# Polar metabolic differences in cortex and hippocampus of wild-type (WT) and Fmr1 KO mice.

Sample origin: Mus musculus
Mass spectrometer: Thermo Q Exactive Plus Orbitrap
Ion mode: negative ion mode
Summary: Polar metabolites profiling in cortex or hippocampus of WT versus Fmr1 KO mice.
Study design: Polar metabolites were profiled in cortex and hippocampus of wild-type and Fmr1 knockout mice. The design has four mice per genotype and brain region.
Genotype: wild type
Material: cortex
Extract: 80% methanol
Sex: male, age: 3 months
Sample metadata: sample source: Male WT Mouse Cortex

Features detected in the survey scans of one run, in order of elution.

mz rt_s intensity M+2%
151.050 197 9.5e4 -
111.055 197 9.4e4 -
96.008 197 8.5e4 -
164.046 197 8.5e4 -
150.030 197 8.5e4 -
164.082 197 7.9e4 -
97.039 197 7.8e4 -
123.019 197 7.4e4 -
135.030 197 7.4e4 -
120.019 197 6.5e4 -
100.039 197 6.4e4 -
147.030 197 6.0e4 -
188.057 197 5.6e4 -
230.104 197 5.6e4 -
138.030 197 5.5e4 -
255.100 197 5.1e4 -
146.054 197 5.1e4 -
177.041 197 5.0e4 -
140.045 197 5.0e4 -
110.023 197 4.7e4 -
227.104 197 4.3e4 -
98.035 197 4.3e4 -
211.073 197 4.2e4 -
94.003 197 4.1e4 -
176.046 197 3.8e4 -
117.055 198 3.5e5 -
172.957 198 7.6e4 -
527.284 198 5.4e4 -
194.905 200 7.4e4 -
409.155 200 7.1e4 -
99.007 200 6.3e4 -
188.002 200 5.5e4 -
198.954 200 5.0e4 -
933.001 200 4.1e4 -
176.038 201 3.0e5 -
134.046 201 1.4e5 -
91.029 202 3.1e5 -
196.062 202 7.1e4 -
203.049 202 6.3e4 -
142.040 202 5.6e4 -
201.124 202 5.6e4 -
258.921 202 4.9e4 -
223.073 202 4.1e4 -
113.034 204 9.3e4 -
143.107 208 2.4e5 -
214.073 208 4.3e4 -
91.029 210 3.4e5 -
723.022 210 4.8e4 -
210.007 211 1.5e5 -
160.062 211 4.5e4 -
169.051 211 4.3e4 -
718.696 213 3.9e4 -
102.000 214 6.6e4 -
78.744 214 3.9e4 -
91.029 216 2.8e5 -
718.028 216 1.3e5 -
87.044 217 2.0e5 -
231.135 217 7.0e4 -
167.979 217 5.4e4 -
129.029 217 5.2e4 -
708.012 220 6.3e4 -
615.039 220 5.7e4 -
625.040 220 4.2e4 -
174.066 221 6.4e4 -
180.033 221 4.2e4 -
176.082 221 4.1e4 -
115.075 223 2.6e5 -
614.537 223 1.2e5 -
614.287 223 9.6e4 -
718.363 224 9.7e4 -
263.044 224 5.5e4 -
91.029 226 3.0e5 -
614.788 226 1.0e5 -
232.119 226 5.7e4 -
134.039 226 5.3e4 -
76.969 227 3.8e5 -
251.104 227 6.4e4 -
255.089 227 5.3e4 -
155.035 227 4.0e4 -
227.067 227 1.8e5 -
87.044 229 2.1e5 -
604.537 229 9.7e4 -
116.927 230 8.1e4 -
177.022 230 6.8e4 -
494.165 230 4.3e4 -
145.024 230 3.9e4 -
292.130 231 1.2e5 -
611.043 231 7.2e4 -
806.385 231 4.6e4 -
133.991 233 1.6e5 -
149.046 233 1.2e5 -
805.717 233 9.9e4 -
211.073 233 4.2e4 -
192.085 233 3.8e4 -
200.057 233 3.7e4 -
604.035 233 2.8e5 -
91.029 234 3.5e5 -
603.784 234 2.2e5 -
139.050 234 4.5e4 -
110.043 234 4.1e4 -
